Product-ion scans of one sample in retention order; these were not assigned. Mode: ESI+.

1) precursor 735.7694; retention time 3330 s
ions = {369.391: 100, 368.388: 93, 184.073: 44, 387.288: 11, 185.077: 7, 186.077: 7, 605.529: 3}

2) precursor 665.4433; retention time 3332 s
ions = {184.073: 100, 497.272: 24, 496.266: 13, 185.077: 12, 553.339: 11, 309.276: 9, 584.485: 6, 296.950: 6, 111.115: 5, 355.851: 5, 517.830: 5, 99.958: 5, 220.250: 5, 106.884: 5, 260.708: 5, 415.891: 5, 206.210: 5, 127.088: 5, 162.061: 5, 183.912: 4, 115.998: 4}

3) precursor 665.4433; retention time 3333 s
ions = {609.499: 100, 647.651: 58, 607.702: 44, 608.535: 40, 646.696: 35, 630.704: 30, 184.012: 26, 648.663: 22, 605.609: 14, 633.304: 9, 553.506: 9, 459.398: 8, 604.547: 7, 629.758: 6, 606.537: 6, 591.596: 6, 589.617: 5, 185.029: 4, 628.649: 4, 515.540: 4, 581.614: 4, 422.507: 3, 552.539: 3, 379.441: 3, 326.349: 3, 497.567: 3, 392.420: 3}

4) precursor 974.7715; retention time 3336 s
ions = {495.265: 100, 309.278: 53, 310.282: 46, 281.247: 45, 551.327: 44, 439.203: 38, 282.250: 31, 184.073: 19, 311.284: 11, 368.383: 5, 283.250: 5, 383.134: 5, 731.151: 5, 540.903: 4, 142.837: 4, 816.530: 4, 261.820: 4, 559.559: 4, 369.171: 4, 447.739: 4, 258.891: 4, 151.871: 3}

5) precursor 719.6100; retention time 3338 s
ions = {184.040: 100, 578.582: 14, 701.738: 10, 184.868: 5, 577.609: 4}

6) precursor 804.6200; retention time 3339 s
ions = {184.073: 100, 621.483: 27, 146.981: 23, 179.982: 6, 599.502: 5, 313.273: 4}

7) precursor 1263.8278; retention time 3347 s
ions = {972.950: 100, 1246.066: 43, 615.019: 42, 1220.205: 42, 957.001: 42, 971.973: 40, 975.471: 34, 661.537: 32, 410.399: 32, 956.055: 32, 1232.015: 29, 1175.552: 25, 1230.450: 24, 1210.024: 23, 613.815: 22, 640.488: 22, 609.695: 22, 1014.395: 21, 1023.772: 21, 1204.584: 19, 1150.228: 19, 1206.033: 17, 648.892: 17, 1191.573: 17, 985.569: 16, 934.898: 16, 1072.019: 15, 930.870: 15}

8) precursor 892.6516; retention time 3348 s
ions = {184.073: 100, 227.199: 25, 709.415: 22, 309.279: 21, 255.232: 14, 95.086: 10, 283.259: 10, 265.097: 9, 329.249: 8, 433.345: 7, 318.179: 7, 274.005: 6, 175.927: 6, 93.856: 5, 115.861: 5, 614.215: 5, 106.882: 5, 128.846: 5, 174.152: 5, 124.114: 5, 319.677: 5}

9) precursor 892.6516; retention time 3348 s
ions = {874.828: 100, 707.721: 47, 761.818: 41, 834.786: 36, 747.745: 29, 860.776: 26, 637.773: 20, 709.668: 16, 760.769: 14, 329.325: 13, 833.340: 12, 875.831: 12, 550.804: 11, 549.770: 9, 548.635: 9, 807.706: 8, 309.360: 8, 771.457: 8, 522.512: 8, 566.718: 8, 746.755: 8, 775.917: 6, 568.667: 6, 612.679: 6, 769.808: 6, 765.073: 6, 734.424: 5, 626.672: 5}

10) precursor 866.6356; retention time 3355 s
ions = {681.702: 100, 611.712: 74, 848.816: 33, 610.647: 25, 479.492: 16, 725.770: 15, 808.717: 13, 834.714: 12, 505.458: 10, 504.494: 10, 749.752: 9, 506.515: 9, 478.501: 8, 480.483: 7, 609.624: 7, 735.755: 7, 806.779: 7, 807.749: 6, 305.290: 5, 849.766: 4, 589.586: 3, 682.703: 3}

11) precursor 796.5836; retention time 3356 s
ions = {184.044: 100, 737.537: 46, 655.683: 7}

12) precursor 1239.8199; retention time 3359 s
ions = {1221.873: 100, 901.993: 94, 1042.068: 88, 513.347: 72, 1205.250: 68, 1094.989: 67, 872.012: 66, 959.659: 63, 727.873: 61, 1223.451: 60, 1035.227: 54, 775.697: 54, 603.351: 53, 951.848: 51, 535.576: 50, 984.184: 49, 613.468: 48, 779.969: 48, 821.916: 47, 310.310: 46, 1066.317: 46, 777.648: 45, 949.923: 41, 360.183: 41, 1195.735: 40, 913.272: 38, 327.370: 38, 631.474: 35}

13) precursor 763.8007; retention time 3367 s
ions = {382.403: 100, 184.073: 97, 185.076: 19, 186.077: 7, 388.292: 4, 387.287: 3, 578.523: 3}

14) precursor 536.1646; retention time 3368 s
ions = {299.061: 100, 281.051: 63, 149.045: 54, 415.036: 45, 344.976: 24, 167.055: 16, 359.028: 16, 221.084: 11, 223.063: 11, 341.017: 9, 239.094: 7, 326.965: 6, 225.043: 5, 147.065: 3, 355.069: 3}

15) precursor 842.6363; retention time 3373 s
ions = {184.073: 100, 227.200: 23, 281.246: 14, 659.502: 14, 255.231: 11, 657.575: 11, 207.051: 10, 311.295: 8, 307.262: 8, 701.559: 7, 228.204: 7, 560.216: 6, 283.261: 6, 146.981: 6, 91.054: 6, 175.219: 5, 593.022: 5, 279.260: 5, 706.786: 5, 133.100: 5, 756.676: 5, 525.951: 5, 776.238: 4, 105.122: 4, 93.070: 4, 527.235: 4, 714.786: 4, 170.120: 4}

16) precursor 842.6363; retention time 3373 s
ions = {657.683: 100, 701.663: 84, 783.688: 21, 784.770: 9, 656.692: 8, 824.724: 8, 655.714: 7, 227.169: 6, 587.710: 5, 810.781: 4, 659.588: 3, 283.248: 3, 576.692: 3}

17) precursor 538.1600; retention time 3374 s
ions = {417.034: 100, 301.058: 93, 299.061: 81, 149.045: 61, 283.048: 52, 281.051: 49, 300.062: 37, 505.104: 26, 282.051: 22, 361.025: 19, 167.055: 18, 151.041: 17, 416.036: 16, 346.974: 14, 415.035: 13, 343.015: 11, 223.064: 10, 221.084: 9, 359.028: 8, 150.043: 7, 239.094: 6, 225.059: 6, 344.974: 6, 360.029: 5, 520.504: 5, 328.962: 4, 341.017: 4, 169.052: 4}

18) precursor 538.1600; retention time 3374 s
ions = {521.162: 100, 505.212: 34, 283.069: 10, 281.088: 8, 282.086: 4, 521.905: 3}

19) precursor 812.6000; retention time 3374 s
ions = {184.036: 100, 185.008: 29, 627.643: 18, 753.616: 12, 186.015: 12, 725.590: 6, 605.650: 6, 207.967: 5, 714.700: 3}

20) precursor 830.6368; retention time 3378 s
ions = {647.499: 100, 146.981: 56, 184.073: 48, 625.517: 16, 246.088: 14, 771.491: 14, 247.092: 7, 341.304: 3, 281.246: 3}

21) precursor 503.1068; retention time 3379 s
ions = {149.045: 100, 299.061: 81, 344.975: 51, 281.051: 47, 415.036: 32, 167.055: 27, 359.028: 20, 221.084: 19, 239.094: 12, 341.017: 11, 326.965: 10, 147.065: 6}

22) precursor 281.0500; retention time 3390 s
ions = {263.197: 100, 206.191: 55, 207.132: 51, 245.303: 26, 221.235: 24, 205.143: 19, 253.314: 18, 151.095: 13, 239.265: 10, 244.264: 6, 219.137: 6, 181.176: 6, 137.165: 6, 203.121: 6, 267.041: 6, 149.186: 5, 194.229: 5, 95.128: 5, 99.095: 5, 166.025: 5, 252.251: 4, 211.183: 4, 149.972: 4, 251.272: 4}

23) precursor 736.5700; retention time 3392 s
ions = {184.082: 100, 185.025: 26, 186.022: 10, 378.415: 4}

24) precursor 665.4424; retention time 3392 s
ions = {609.509: 100, 309.376: 57, 647.673: 35, 648.683: 27, 310.326: 22, 646.962: 21, 607.637: 21, 536.578: 20, 608.529: 19, 633.766: 15, 630.697: 11, 535.563: 11, 553.574: 9, 184.180: 6, 411.498: 5, 552.503: 5, 534.905: 5, 555.598: 5, 533.603: 4, 562.630: 4, 629.597: 4, 593.035: 4, 603.692: 4, 632.690: 4, 589.658: 4, 497.374: 4, 318.231: 3, 450.379: 3}

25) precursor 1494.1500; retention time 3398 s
ions = {760.721: 100, 734.722: 95, 774.737: 15, 748.747: 13, 759.950: 8, 735.682: 8, 943.718: 7, 761.702: 6, 1435.300: 6, 917.786: 5, 733.871: 3, 758.755: 3}

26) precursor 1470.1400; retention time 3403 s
ions = {735.710: 100, 734.756: 90, 736.675: 24, 749.699: 15, 748.694: 14, 918.789: 7, 917.790: 5, 1410.302: 4, 750.735: 4}

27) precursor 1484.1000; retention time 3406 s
ions = {760.813: 100, 735.837: 13, 749.809: 12, 748.694: 11, 736.747: 9, 718.868: 9, 737.795: 8, 613.604: 7, 762.810: 6, 766.913: 6, 747.807: 6, 721.699: 5, 759.873: 4, 768.881: 4, 746.819: 4, 734.752: 3, 858.692: 3}

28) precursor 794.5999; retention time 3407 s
ions = {184.058: 100, 735.608: 22, 653.748: 11, 185.031: 5, 611.688: 4}

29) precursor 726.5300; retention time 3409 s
ions = {365.298: 100, 364.302: 88, 366.302: 53, 708.628: 50, 362.319: 34, 707.642: 24, 361.319: 20, 363.346: 20, 667.630: 7, 601.603: 3}

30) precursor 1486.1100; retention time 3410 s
ions = {184.073: 100, 1269.255: 12, 1262.997: 11, 459.558: 8, 333.014: 7, 1338.065: 7, 746.064: 7, 1222.419: 7, 401.860: 7, 1057.137: 7, 442.427: 6, 1263.532: 6, 945.172: 6, 235.124: 6, 959.744: 6, 704.763: 6, 127.891: 6, 892.917: 6, 243.836: 6, 145.095: 6}

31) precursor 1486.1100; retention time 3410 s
ions = {761.753: 100, 762.827: 85, 760.756: 70, 718.776: 62, 768.760: 40, 756.772: 24, 782.667: 17, 716.639: 13, 769.742: 12, 951.788: 10, 1427.859: 10, 719.757: 9, 734.820: 8, 1456.975: 7, 770.793: 7, 736.983: 7, 767.758: 7, 749.947: 7, 1454.242: 7, 901.732: 6, 1458.258: 6, 726.854: 6, 1120.082: 6, 744.809: 5, 858.702: 5, 669.479: 5, 705.878: 5, 858.029: 5}

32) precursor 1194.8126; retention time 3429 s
ions = {841.399: 100, 785.331: 97, 729.326: 60, 731.517: 58, 897.490: 48, 675.469: 36, 619.389: 23, 563.315: 15, 953.589: 15, 899.764: 11, 787.516: 11, 843.648: 10, 840.288: 8, 896.486: 6, 784.044: 6, 786.126: 4, 952.589: 4, 898.192: 3}

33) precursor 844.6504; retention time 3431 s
ions = {703.712: 100, 785.803: 36, 786.787: 23, 659.690: 19, 826.877: 15, 784.733: 10, 309.324: 7, 658.866: 7, 827.787: 6, 812.785: 5, 661.706: 4, 504.443: 4, 478.427: 4, 798.770: 4, 184.101: 3, 589.593: 3}

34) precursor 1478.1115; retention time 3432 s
ions = {760.701: 100, 718.685: 80, 774.738: 10, 943.734: 8, 732.758: 8, 761.701: 7, 716.636: 6, 744.826: 5, 717.769: 4, 762.736: 4, 1419.444: 3, 901.718: 3}

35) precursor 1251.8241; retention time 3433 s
ions = {1234.096: 100, 641.597: 40, 1135.966: 30, 640.553: 22, 668.679: 22, 960.835: 17, 675.260: 16, 645.509: 14, 1220.458: 14, 633.598: 13, 1044.882: 13, 619.722: 13, 1106.443: 13, 625.436: 13, 1128.255: 12, 738.715: 11, 928.923: 11, 649.602: 11, 944.002: 11, 417.163: 11, 761.781: 11, 1149.372: 10, 634.266: 10, 782.098: 10, 1202.496: 10, 727.849: 10, 548.542: 9, 812.656: 9}

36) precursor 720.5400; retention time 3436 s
ions = {579.661: 100, 184.080: 40, 578.656: 25, 577.677: 10, 185.083: 5}

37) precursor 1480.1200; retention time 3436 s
ions = {760.712: 100, 761.684: 94, 719.700: 91, 718.696: 72, 720.698: 63, 762.679: 38, 734.754: 25, 746.756: 23, 577.683: 20, 775.776: 17, 774.704: 14, 733.764: 11, 746.038: 11, 944.834: 7, 748.864: 7, 944.020: 6, 903.743: 5, 693.724: 5, 787.833: 5, 735.622: 4, 902.743: 4, 1464.603: 4, 589.598: 4, 1420.411: 4, 721.722: 4, 1421.394: 4, 804.926: 3, 732.772: 3}

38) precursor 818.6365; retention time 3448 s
ions = {677.721: 100, 760.728: 92, 184.066: 71, 633.743: 30, 800.725: 28, 759.714: 18, 552.494: 10, 309.332: 7, 563.823: 6, 563.038: 4, 632.882: 4, 775.545: 4, 761.524: 4, 782.847: 3, 504.467: 3}

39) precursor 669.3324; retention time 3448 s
ions = {652.288: 100, 295.334: 73, 340.056: 26, 277.308: 9, 650.713: 7}

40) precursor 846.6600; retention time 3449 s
ions = {591.681: 100, 787.695: 24, 661.840: 22, 705.791: 12, 310.352: 10, 828.953: 9, 309.377: 9, 256.198: 6, 788.866: 6, 281.348: 6, 814.875: 5, 761.828: 5, 663.768: 3}

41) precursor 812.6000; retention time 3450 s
ions = {184.022: 100, 184.997: 28, 186.021: 10, 753.613: 9, 627.661: 4, 725.669: 4, 752.663: 4, 605.628: 3}

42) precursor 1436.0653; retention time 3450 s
ions = {577.650: 100, 578.643: 90, 718.630: 65, 719.664: 55}

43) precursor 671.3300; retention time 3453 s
ions = {654.430: 100, 295.346: 41, 653.582: 21, 342.065: 10, 341.113: 6, 340.094: 6, 652.370: 6}

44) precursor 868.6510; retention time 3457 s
ions = {683.683: 100, 810.693: 80, 309.325: 62, 850.891: 34, 613.690: 26, 727.765: 24, 307.253: 22, 504.482: 18, 808.797: 15, 305.316: 13, 246.127: 11, 851.876: 10, 809.753: 9, 482.682: 8, 508.423: 7, 612.669: 6, 754.970: 6, 737.674: 5, 586.449: 5, 780.710: 5, 243.254: 5, 572.162: 5, 353.419: 5, 685.519: 4, 783.627: 4, 247.129: 4, 266.225: 4, 850.231: 4}

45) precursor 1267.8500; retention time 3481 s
ions = {1250.136: 100, 471.373: 87, 1222.388: 78, 758.704: 73, 663.444: 71, 657.626: 67, 888.312: 62, 762.254: 58, 565.868: 58, 1208.319: 54, 1139.587: 54, 1236.479: 53, 1232.664: 53, 1012.903: 53, 985.695: 50, 1094.087: 49, 660.950: 47, 792.841: 45, 437.431: 43, 442.508: 41, 1191.300: 40, 624.621: 40, 323.378: 38, 751.625: 36, 729.107: 35, 1067.471: 32, 243.795: 32, 272.129: 31}

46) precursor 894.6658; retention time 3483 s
ions = {763.712: 100, 836.804: 45, 876.855: 42, 639.706: 39, 762.754: 39, 709.801: 38, 835.836: 14, 878.001: 14, 753.694: 13, 862.798: 12, 711.719: 11, 777.907: 9, 773.721: 9, 638.733: 9, 761.771: 7, 858.751: 6, 749.847: 6, 605.763: 6, 834.949: 6, 507.609: 6, 649.729: 6, 864.325: 5, 812.714: 5, 309.319: 5, 859.842: 5, 307.362: 4, 807.749: 4, 504.570: 4}

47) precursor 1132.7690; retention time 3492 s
ions = {1115.029: 100, 309.311: 82, 1100.935: 34, 1087.024: 22, 646.934: 18, 520.399: 17, 521.510: 16, 595.623: 14, 1002.997: 13, 998.683: 12, 572.302: 12, 1105.967: 12, 1076.732: 12, 1099.060: 11, 1059.052: 11, 1116.110: 11, 1088.976: 11, 505.396: 11, 844.864: 11, 1076.087: 11, 887.965: 10, 1090.834: 10, 628.692: 10, 1035.216: 10, 1097.100: 10, 993.899: 10, 855.728: 10, 1088.130: 10}

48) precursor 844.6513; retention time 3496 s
ions = {659.736: 100, 786.669: 98, 703.661: 60, 826.833: 31, 785.609: 21, 589.786: 10, 281.202: 8, 799.353: 7, 309.316: 7, 682.760: 7, 784.849: 5, 810.054: 5, 787.581: 5, 782.916: 4, 587.629: 4, 184.115: 4, 724.899: 4, 789.694: 3, 320.268: 3, 812.745: 3, 599.599: 3, 648.947: 3}

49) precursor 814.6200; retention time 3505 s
ions = {184.030: 100, 185.005: 28, 629.644: 15, 755.612: 14, 185.995: 11, 771.568: 6, 796.845: 5, 673.654: 5}

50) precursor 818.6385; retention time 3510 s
ions = {633.727: 100, 184.070: 98, 677.693: 48, 759.666: 36, 775.670: 21, 800.807: 17, 550.417: 15, 760.752: 7, 758.823: 6, 801.756: 5, 508.583: 4, 774.718: 3, 676.658: 3}

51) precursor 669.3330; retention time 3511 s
ions = {652.219: 100, 295.324: 72, 340.022: 24, 650.796: 20, 277.323: 8, 613.504: 5, 650.073: 3}

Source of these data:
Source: Homo sapiens
Acquired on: LTQ Orbitrap Velos
Sample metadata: method: lipidomics LC-MS/MS, HSST3 column, positive mode; material: primary lung fibroblasts; treatment: icMERS-CoV infection; time: 12 h
Dataset: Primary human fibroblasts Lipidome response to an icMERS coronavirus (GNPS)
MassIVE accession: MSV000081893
